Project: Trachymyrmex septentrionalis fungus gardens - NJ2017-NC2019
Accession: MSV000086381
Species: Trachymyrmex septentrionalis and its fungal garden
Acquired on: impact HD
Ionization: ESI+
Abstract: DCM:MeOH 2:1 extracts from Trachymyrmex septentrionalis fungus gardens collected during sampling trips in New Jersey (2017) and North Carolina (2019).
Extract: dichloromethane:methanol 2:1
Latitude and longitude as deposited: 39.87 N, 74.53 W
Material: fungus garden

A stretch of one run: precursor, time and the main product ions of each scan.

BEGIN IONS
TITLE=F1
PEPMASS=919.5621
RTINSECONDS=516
919.564 999
578.290 308
622.282 301
591.262 278
901.549 213
902.559 189
563.267 142
917.559 125
579.291 124
536.236 123
903.558 123
535.233 114
592.265 99
604.272 93
END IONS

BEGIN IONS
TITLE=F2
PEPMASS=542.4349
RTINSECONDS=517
542.434 999
540.533 216
256.249 110
311.284 83
284.284 68
283.251 62
257.253 36
539.468 31
539.431 28
312.284 26
164.049 22
237.094 19
176.083 18
202.108 16
END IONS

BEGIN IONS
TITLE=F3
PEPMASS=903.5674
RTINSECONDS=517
903.570 999
575.264 646
901.549 628
661.302 465
885.557 430
900.538 329
886.562 316
520.244 278
606.284 245
662.303 232
591.256 158
531.239 156
515.238 137
592.257 122
END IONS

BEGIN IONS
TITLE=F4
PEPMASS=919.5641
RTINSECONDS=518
919.564 999
591.260 362
578.288 343
901.553 230
622.280 207
902.554 178
592.264 150
563.267 143
579.292 130
677.300 121
623.280 119
506.268 118
477.263 108
535.233 98
END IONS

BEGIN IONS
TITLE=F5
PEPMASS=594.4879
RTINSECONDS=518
594.487 999
592.680 42
311.284 32
592.491 29
591.522 23
312.315 22
340.348 20
592.565 17
533.249 17
562.455 15
534.253 13
563.455 13
466.399 11
440.387 11
END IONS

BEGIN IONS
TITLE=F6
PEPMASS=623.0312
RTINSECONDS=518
623.033 999
540.005 794
477.985 291
558.016 268
475.990 218
393.964 182
455.987 163
331.942 136
415.966 128
413.972 114
541.006 82
620.499 80
440.382 74
621.491 73
END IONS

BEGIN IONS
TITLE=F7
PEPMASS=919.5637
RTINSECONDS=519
919.561 999
591.259 577
578.289 286
901.550 253
622.280 233
592.264 189
563.262 178
902.555 137
677.295 137
506.268 125
579.293 121
623.283 115
535.234 101
903.560 97
END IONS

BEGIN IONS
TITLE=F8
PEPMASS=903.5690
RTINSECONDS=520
903.566 999
885.556 340
606.280 306
520.242 269
886.564 269
575.263 151
887.560 136
607.288 124
901.551 117
519.235 102
661.300 101
591.256 94
521.246 84
593.273 78
END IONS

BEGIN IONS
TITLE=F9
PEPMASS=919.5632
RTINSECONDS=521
919.563 999
591.258 646
677.298 244
622.279 238
578.289 221
592.262 217
901.552 213
902.556 188
623.284 147
563.260 140
506.263 107
536.237 100
518.229 99
678.299 96
END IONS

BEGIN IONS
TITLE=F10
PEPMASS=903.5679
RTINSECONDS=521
903.568 999
885.560 389
606.283 370
520.246 349
886.563 320
521.249 146
887.566 142
607.287 108
575.265 94
519.236 86
548.275 76
460.223 69
635.289 68
825.537 67
END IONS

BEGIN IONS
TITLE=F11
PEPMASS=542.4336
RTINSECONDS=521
542.434 999
540.533 118
256.249 83
311.285 65
284.283 36
283.249 36
120.054 25
539.464 24
540.443 21
164.048 14
121.074 12
312.285 12
279.142 10
161.109 9
END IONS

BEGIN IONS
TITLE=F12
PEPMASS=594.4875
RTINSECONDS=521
594.487 999
592.522 37
312.320 32
591.531 31
591.453 29
591.497 28
592.685 25
172.110 23
311.283 23
533.249 23
562.454 21
237.093 17
547.294 16
591.414 15
END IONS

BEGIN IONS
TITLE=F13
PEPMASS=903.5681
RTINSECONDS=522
903.566 999
520.245 413
606.284 390
885.560 357
886.563 289
607.286 174
521.249 149
887.565 133
492.249 116
519.237 109
460.221 97
575.262 92
901.552 84
593.275 78
END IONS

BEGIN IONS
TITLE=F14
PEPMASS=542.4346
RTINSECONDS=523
542.434 999
540.534 152
256.250 112
311.285 109
284.286 42
283.252 42
539.474 34
312.283 22
540.488 22
257.252 20
285.286 16
120.055 14
237.094 11
514.454 11
END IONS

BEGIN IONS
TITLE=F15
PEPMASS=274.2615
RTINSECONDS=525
274.262 999
256.251 221
254.234 109
230.124 67
70.032 62
88.047 61
END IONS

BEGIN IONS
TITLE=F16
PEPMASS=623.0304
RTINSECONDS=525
623.032 999
540.004 879
558.017 287
477.984 286
393.964 217
475.994 177
455.984 155
621.503 103
413.971 97
541.004 94
415.966 82
289.931 81
440.386 74
331.945 72
END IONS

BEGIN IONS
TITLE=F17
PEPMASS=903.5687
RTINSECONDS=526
903.569 999
520.245 401
606.283 319
885.555 294
886.563 264
575.263 150
661.304 141
521.247 135
607.286 129
519.237 112
887.568 107
460.222 107
492.250 104
593.272 77
END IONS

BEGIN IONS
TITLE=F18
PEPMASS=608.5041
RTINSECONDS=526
608.504 999
605.425 26
605.514 26
606.495 15
186.130 15
606.415 12
296.321 10
123.015 9
588.412 9
576.476 9
422.373 7
297.323 7
209.062 7
237.097 7
END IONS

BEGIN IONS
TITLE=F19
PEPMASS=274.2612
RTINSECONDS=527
274.262 999
256.250 144
254.233 93
88.046 82
106.061 72
230.233 55
272.245 55
148.066 49
212.219 47
102.066 42
END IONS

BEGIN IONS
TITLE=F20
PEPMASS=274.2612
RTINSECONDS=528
274.262 999
256.249 140
254.231 119
106.058 104
88.046 99
255.124 58
255.238 52
230.124 45
212.223 45
272.248 42
END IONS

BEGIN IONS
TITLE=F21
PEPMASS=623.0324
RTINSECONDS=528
540.003 999
623.035 883
477.984 414
558.016 302
415.966 212
475.991 206
393.963 171
413.970 159
455.986 139
440.383 138
541.008 106
620.504 104
621.490 97
351.954 89
END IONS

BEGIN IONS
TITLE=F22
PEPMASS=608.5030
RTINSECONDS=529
608.503 999
605.422 16
186.130 16
605.514 13
606.484 10
606.406 9
576.473 9
123.091 9
268.180 8
577.483 8
589.400 7
440.381 6
547.268 6
175.128 6
END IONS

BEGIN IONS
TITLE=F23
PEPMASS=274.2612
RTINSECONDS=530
274.261 999
256.250 193
254.235 125
88.045 109
102.061 46
86.031 45
212.222 42
END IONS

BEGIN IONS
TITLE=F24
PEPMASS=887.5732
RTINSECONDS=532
887.574 999
593.273 39
827.551 31
885.555 23
575.265 23
828.554 18
592.267 17
515.243 14
609.270 14
533.255 13
591.261 13
576.267 13
594.279 11
459.216 8
END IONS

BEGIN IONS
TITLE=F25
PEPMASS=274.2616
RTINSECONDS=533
274.262 999
256.250 158
254.234 128
70.032 117
102.062 82
100.046 66
88.045 47
END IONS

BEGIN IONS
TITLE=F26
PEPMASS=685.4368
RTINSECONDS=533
685.440 999
282.267 135
666.637 98
683.535 73
683.581 71
264.256 67
283.271 54
667.647 52
300.274 43
682.582 42
121.074 36
683.441 35
177.069 34
669.556 31
END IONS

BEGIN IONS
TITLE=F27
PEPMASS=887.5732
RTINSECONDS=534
887.573 999
827.549 32
593.275 30
575.268 24
592.266 19
885.555 18
828.555 17
591.259 14
515.242 12
533.252 11
594.277 9
609.272 7
869.556 7
829.562 6
END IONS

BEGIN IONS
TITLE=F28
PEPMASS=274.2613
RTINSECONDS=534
274.262 999
254.231 144
256.250 144
88.045 97
212.219 72
272.247 69
106.062 57
100.050 48
END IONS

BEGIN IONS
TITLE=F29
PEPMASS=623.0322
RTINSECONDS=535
623.034 999
540.004 771
477.985 310
558.013 237
475.991 179
413.973 161
415.967 151
455.986 145
393.961 104
620.524 102
541.008 85
331.942 78
621.514 75
478.986 69
END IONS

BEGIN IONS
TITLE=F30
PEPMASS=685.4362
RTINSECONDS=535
685.438 999
282.269 154
666.644 81
683.583 65
300.277 56
683.512 51
283.270 49
264.259 48
667.647 39
682.610 35
359.022 34
682.519 32
683.639 31
683.299 30
END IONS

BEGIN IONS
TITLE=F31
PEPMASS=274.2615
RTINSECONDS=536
274.261 999
256.252 147
254.237 86
212.220 78
88.048 73
218.091 59
106.058 54
230.235 53
134.073 37
END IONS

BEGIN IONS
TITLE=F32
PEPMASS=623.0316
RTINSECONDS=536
623.033 999
540.005 961
477.987 319
558.016 237
475.990 215
393.964 202
455.986 191
413.973 181
415.966 119
331.946 88
311.281 87
620.521 64
289.930 61
542.015 59
END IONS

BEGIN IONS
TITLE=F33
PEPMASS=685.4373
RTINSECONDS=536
685.437 999
282.269 106
683.591 95
300.277 91
682.578 88
666.638 68
667.645 65
264.256 44
683.643 43
683.524 38
277.128 37
301.287 30
459.329 28
END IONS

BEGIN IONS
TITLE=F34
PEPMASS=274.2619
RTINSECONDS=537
274.262 999
256.251 223
254.231 139
88.046 97
212.222 72
230.124 71
106.059 53
230.228 45
END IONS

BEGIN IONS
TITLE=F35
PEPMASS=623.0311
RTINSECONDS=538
623.033 999
540.004 721
558.013 335
477.987 294
455.982 229
475.986 208
393.966 177
413.973 167
331.943 131
415.964 95
333.942 72
248.966 70
351.945 67
620.414 57
END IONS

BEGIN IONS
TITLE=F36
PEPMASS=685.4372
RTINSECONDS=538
685.438 999
282.264 95
666.650 77
683.580 70
264.254 62
683.530 60
682.571 56
667.635 51
300.275 49
278.128 44
683.646 40
181.061 36
459.318 35
649.640 32
END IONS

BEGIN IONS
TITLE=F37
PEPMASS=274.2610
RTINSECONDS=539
274.262 999
256.248 125
254.233 81
230.234 74
106.059 66
212.218 57
255.235 52
88.043 43
END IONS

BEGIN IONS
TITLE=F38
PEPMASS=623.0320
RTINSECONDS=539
540.003 999
623.031 982
477.987 343
558.013 281
475.992 198
393.964 182
455.984 157
331.944 111
415.966 105
541.008 98
351.954 95
413.970 92
289.929 79
457.979 69
END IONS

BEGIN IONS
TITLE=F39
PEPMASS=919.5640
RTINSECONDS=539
919.562 999
503.242 948
917.548 851
504.247 292
901.556 217
607.257 191
902.551 125
565.247 95
593.275 95
832.563 90
875.567 83
857.525 58
608.261 57
591.269 54
END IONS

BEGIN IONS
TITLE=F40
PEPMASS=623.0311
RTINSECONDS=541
623.031 999
540.003 833
477.986 234
558.014 229
475.990 193
393.963 186
413.971 132
455.982 126
415.968 119
541.005 85
331.943 80
351.951 65
620.505 64
621.504 61
END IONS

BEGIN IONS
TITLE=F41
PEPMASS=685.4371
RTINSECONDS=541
685.437 999
282.267 208
666.634 160
683.583 134
264.256 108
667.654 61
300.279 57
648.625 56
459.315 56
649.631 42
197.061 41
682.604 38
163.126 33
682.541 33
END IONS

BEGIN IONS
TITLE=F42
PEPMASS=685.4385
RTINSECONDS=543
685.441 999
282.267 315
666.645 182
300.277 133
683.566 111
667.646 86
264.256 79
648.625 65
683.634 63
683.519 59
265.246 56
283.270 53
437.188 53
459.327 48
END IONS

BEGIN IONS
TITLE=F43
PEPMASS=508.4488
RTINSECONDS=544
508.449 999
283.251 141
256.250 97
135.092 26
505.270 24
437.193 21
505.431 21
480.450 21
506.477 20
505.328 20
88.047 18
195.083 17
505.467 16
109.074 15
END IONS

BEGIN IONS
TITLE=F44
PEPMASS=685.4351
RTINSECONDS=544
685.436 999
282.265 322
666.637 215
264.256 156
667.641 135
300.279 120
648.628 85
283.274 59
683.584 55
683.619 54
459.315 50
683.514 50
265.238 44
197.062 42
END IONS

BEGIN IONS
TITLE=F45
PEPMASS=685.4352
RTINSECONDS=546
685.436 999
282.266 260
666.639 251
300.277 128
667.648 121
264.258 88
649.632 83
265.240 69
648.633 68
384.379 64
682.574 60
459.320 59
668.642 58
683.560 50
END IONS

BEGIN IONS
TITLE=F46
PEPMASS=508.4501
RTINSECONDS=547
508.449 999
256.248 124
283.252 76
137.107 19
161.111 16
505.449 16
257.222 13
491.474 13
249.130 13
422.377 13
490.431 11
END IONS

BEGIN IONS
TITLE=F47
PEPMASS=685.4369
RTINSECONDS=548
685.438 999
282.266 310
666.640 240
667.640 145
300.281 130
264.255 119
683.552 87
265.243 84
682.548 78
683.632 62
683.426 55
648.631 55
270.265 52
459.319 43
END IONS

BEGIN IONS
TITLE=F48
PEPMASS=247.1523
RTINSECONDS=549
124.061 999
148.064 267
165.092 130
107.032 69
83.029 48
125.066 40
END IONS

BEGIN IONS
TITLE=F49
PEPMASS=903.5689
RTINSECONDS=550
901.553 999
591.260 862
903.567 607
575.264 395
592.265 375
661.302 278
883.541 200
606.286 182
520.244 146
576.268 145
662.308 129
531.238 127
884.539 127
593.272 121
END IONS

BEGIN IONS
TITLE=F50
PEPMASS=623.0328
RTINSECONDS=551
623.030 999
540.004 789
477.985 260
558.014 242
475.989 190
393.964 173
455.982 124
415.966 106
413.971 97
331.944 96
541.006 95
351.953 67
457.980 66
289.932 46
END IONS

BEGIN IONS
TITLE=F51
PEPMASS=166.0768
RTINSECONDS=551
124.062 999
107.034 176
83.029 142
125.065 90
125.044 64
123.069 55
END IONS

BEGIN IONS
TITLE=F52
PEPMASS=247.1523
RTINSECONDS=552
124.061 999
148.064 217
107.033 109
165.093 75
125.066 70
83.029 32
189.094 31
149.068 31
END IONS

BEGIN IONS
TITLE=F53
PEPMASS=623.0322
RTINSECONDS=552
623.032 999
540.004 974
558.015 315
477.986 296
475.989 173
393.965 170
541.007 150
455.983 138
413.971 121
415.967 108
331.947 98
353.948 54
351.949 54
457.979 53
END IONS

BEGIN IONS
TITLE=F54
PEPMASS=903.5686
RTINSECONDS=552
901.555 999
591.259 804
903.567 753
575.265 648
661.303 414
592.262 356
606.283 261
662.307 215
883.546 207
531.241 182
520.244 175
576.265 172
593.268 141
885.553 132
END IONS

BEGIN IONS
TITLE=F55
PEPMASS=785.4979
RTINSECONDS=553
194.984 999
767.487 247
613.481 203
611.464 188
595.469 132
785.490 114
768.489 96
614.485 94
573.486 87
184.054 76
596.472 67
612.467 64
783.485 53
574.494 37
END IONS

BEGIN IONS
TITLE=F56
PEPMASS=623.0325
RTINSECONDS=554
623.032 999
540.005 894
477.984 275
558.015 274
455.983 174
475.989 164
393.963 149
413.970 120
415.966 109
331.944 87
541.006 85
351.951 65
289.933 57
395.959 48
END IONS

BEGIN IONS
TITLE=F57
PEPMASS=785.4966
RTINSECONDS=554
194.985 999
767.487 192
613.481 177
595.467 176
611.464 152
184.054 122
614.485 115
785.497 92
768.491 78
596.473 69
612.472 57
783.478 54
573.487 42
195.989 39
END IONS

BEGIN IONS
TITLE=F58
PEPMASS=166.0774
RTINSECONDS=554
124.061 999
148.065 137
83.030 123
107.033 95
125.063 84
123.065 69
125.045 67
111.064 50
149.073 45
END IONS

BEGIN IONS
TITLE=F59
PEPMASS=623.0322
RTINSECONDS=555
623.032 999
540.004 823
477.985 333
558.015 263
475.990 196
455.983 187
393.964 187
413.971 147
415.965 107
541.008 94
331.944 87
351.952 72
289.931 59
457.980 49
END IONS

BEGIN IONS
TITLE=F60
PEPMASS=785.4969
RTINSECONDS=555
194.985 999
613.480 272
767.486 211
611.465 198
595.469 138
785.494 111
184.055 99
614.482 93
768.484 88
612.466 85
573.487 75
783.481 70
596.475 69
574.491 34
END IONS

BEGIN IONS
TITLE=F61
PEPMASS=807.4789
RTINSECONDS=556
807.480 999
198.957 549
805.465 275
184.055 245
226.937 97
216.968 54
194.984 54
299.184 43
509.219 43
343.216 39
553.249 36
631.487 33
158.942 30
341.199 28
END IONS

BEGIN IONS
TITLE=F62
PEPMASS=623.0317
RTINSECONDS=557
623.032 999
540.003 910
477.985 355
558.014 288
475.991 204
393.964 197
455.984 171
413.973 143
415.968 130
541.010 104
289.930 86
331.944 73
457.979 70
351.951 65
END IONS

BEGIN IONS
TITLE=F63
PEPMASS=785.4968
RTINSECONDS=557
194.984 999
611.465 284
613.478 278
767.486 176
595.470 143
612.470 122
768.491 109
614.482 105
184.054 95
596.470 82
783.482 74
785.492 63
573.488 42
226.935 41
END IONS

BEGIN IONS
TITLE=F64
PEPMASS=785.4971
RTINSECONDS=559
194.985 999
611.464 465
612.468 239
767.488 212
613.483 203
184.055 165
785.492 145
783.482 132
768.493 115
595.474 100
614.483 79
596.474 78
359.247 64
573.485 50
END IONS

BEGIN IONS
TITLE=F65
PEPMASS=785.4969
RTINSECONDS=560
194.985 999
611.464 601
612.470 258
613.477 233
767.488 194
184.055 193
783.481 151
595.466 126
768.489 110
614.484 78
785.507 67
573.488 60
226.933 55
359.248 51
END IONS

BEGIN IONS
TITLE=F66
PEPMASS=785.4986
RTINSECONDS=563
194.985 999
611.466 694
612.471 334
783.480 167
595.471 157
184.053 155
614.485 113
613.483 112
785.498 112
767.486 77
768.478 70
596.481 64
615.488 50
359.249 45
END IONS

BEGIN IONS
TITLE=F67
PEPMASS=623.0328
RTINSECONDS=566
540.004 999
623.032 978
477.986 308
558.017 288
393.964 221
475.990 207
455.984 195
415.967 116
413.971 112
331.944 112
541.008 88
351.953 85
457.980 71
289.931 63
END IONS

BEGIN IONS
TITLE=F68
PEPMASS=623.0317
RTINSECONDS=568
623.032 999
540.004 954
477.985 355
558.015 310
475.990 234
393.964 209
455.983 198
413.970 150
415.967 144
331.945 120
541.005 115
351.951 75
289.931 60
353.947 60
END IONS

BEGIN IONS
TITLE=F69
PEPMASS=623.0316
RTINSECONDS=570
623.031 999
540.004 875
477.985 314
558.016 281
393.964 175
475.988 168
455.983 165
413.971 126
415.967 115
331.943 104
541.006 91
351.952 83
289.931 57
457.978 54
END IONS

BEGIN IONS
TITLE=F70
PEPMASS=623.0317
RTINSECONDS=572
623.031 999
540.004 915
477.985 328
558.015 265
475.990 194
393.963 188
455.983 163
541.007 122
415.967 114
413.970 105
331.945 94
351.951 68
289.932 54
457.977 52
END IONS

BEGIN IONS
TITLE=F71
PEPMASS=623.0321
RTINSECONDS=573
623.031 999
540.004 871
477.986 346
558.015 257
393.964 181
475.990 166
455.983 160
415.966 123
413.971 115
541.005 98
331.945 85
351.951 66
457.979 53
289.931 53
END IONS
